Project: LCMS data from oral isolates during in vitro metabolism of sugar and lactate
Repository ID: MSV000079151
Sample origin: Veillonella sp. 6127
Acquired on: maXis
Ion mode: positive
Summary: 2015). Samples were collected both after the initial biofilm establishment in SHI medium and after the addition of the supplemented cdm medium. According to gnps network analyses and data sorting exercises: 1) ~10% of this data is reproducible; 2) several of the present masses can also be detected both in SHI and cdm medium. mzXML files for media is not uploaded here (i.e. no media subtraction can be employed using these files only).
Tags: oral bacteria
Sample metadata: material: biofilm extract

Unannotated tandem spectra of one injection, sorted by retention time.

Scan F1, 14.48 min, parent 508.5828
[136.0209,6%]
[172.1118,11%]
[199.1762,8%]
[226.2163,6%]
[254.2473,17%]
[256.2609,8%]
[272.2585,20%]
[282.2780,25%]
[283.2842,6%]
[300.2891,16%]
[370.2811,6%]
[465.3682,14%]
[467.3230,8%]
[469.3406,13%]
[505.4416,7%]
[506.3831,8%]
[506.4696,40%]
[508.5811,100%]

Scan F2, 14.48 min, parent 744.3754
[116.0525,15%]
[150.1294,98%]
[151.1311,19%]
[156.1371,25%]
[184.0748,16%]
[210.0903,17%]
[211.1011,15%]
[212.1072,13%]
[217.1050,25%]
[226.9502,16%]
[328.1739,18%]
[352.1716,25%]
[353.1729,17%]
[384.1462,98%]
[385.1488,17%]
[603.5287,16%]
[680.4253,12%]
[744.3704,100%]

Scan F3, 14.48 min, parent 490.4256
[135.0062,12%]
[150.0380,11%]
[177.0470,19%]
[195.0565,22%]
[218.9196,13%]
[226.9479,17%]
[238.2513,11%]
[324.3200,17%]
[353.3159,10%]
[354.8850,10%]
[417.2513,10%]
[447.3571,27%]
[448.3623,16%]
[487.3956,15%]
[487.4302,14%]
[488.3422,13%]
[488.4203,11%]
[490.4261,100%]

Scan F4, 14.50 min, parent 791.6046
[135.1105,7%]
[137.1176,7%]
[150.1272,33%]
[151.1289,10%]
[189.1349,7%]
[216.9151,10%]
[216.9929,8%]
[217.1043,8%]
[323.1889,7%]
[365.1293,12%]
[402.8288,7%]
[747.5037,7%]
[787.6277,11%]
[788.3124,11%]
[788.6006,9%]
[789.1211,7%]
[789.5760,17%]
[791.6012,100%]

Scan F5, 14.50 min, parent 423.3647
[135.1221,14%]
[159.1181,12%]
[163.1091,20%]
[167.9986,14%]
[169.0954,12%]
[197.1228,14%]
[199.1537,11%]
[218.9233,17%]
[226.9536,24%]
[227.1812,12%]
[237.1604,12%]
[259.2275,12%]
[281.2339,11%]
[282.2260,14%]
[420.2733,14%]
[421.2857,27%]
[421.3481,22%]
[423.3604,100%]

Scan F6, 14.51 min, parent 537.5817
[150.1283,10%]
[164.1452,8%]
[196.8630,8%]
[200.9503,11%]
[222.0926,8%]
[226.9545,10%]
[265.9612,12%]
[284.2926,12%]
[404.9113,9%]
[492.5553,9%]
[494.2927,8%]
[495.3600,13%]
[499.3893,12%]
[534.4809,12%]
[535.3064,8%]
[535.4368,11%]
[535.5099,19%]
[537.5801,100%]

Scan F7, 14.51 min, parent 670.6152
[135.0020,8%]
[136.1110,14%]
[150.1278,100%]
[156.0799,7%]
[158.9623,10%]
[189.1385,7%]
[247.2382,6%]
[265.0175,7%]
[283.2575,12%]
[311.2975,10%]
[312.2946,8%]
[359.2325,7%]
[465.1160,10%]
[533.4828,9%]
[627.4344,7%]
[668.5214,8%]
[668.6031,17%]
[670.6103,40%]

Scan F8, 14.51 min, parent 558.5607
[137.1198,10%]
[150.1287,100%]
[151.1517,10%]
[158.9648,11%]
[190.9217,10%]
[202.9917,10%]
[216.9201,13%]
[219.2162,10%]
[226.9521,19%]
[267.2155,10%]
[352.8996,14%]
[516.4226,10%]
[517.4101,9%]
[555.4501,11%]
[556.4672,26%]
[556.4802,23%]
[557.0317,10%]
[558.5572,57%]

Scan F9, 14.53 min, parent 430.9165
[90.9761,14%]
[133.0849,11%]
[136.1147,11%]
[148.1105,19%]
[150.1242,13%]
[158.9643,28%]
[166.1221,10%]
[167.9932,11%]
[196.1138,10%]
[226.9532,100%]
[227.9601,9%]
[228.9710,11%]
[252.8792,9%]
[266.1511,11%]
[311.2939,19%]
[362.9369,12%]
[427.9771,12%]
[429.3192,18%]
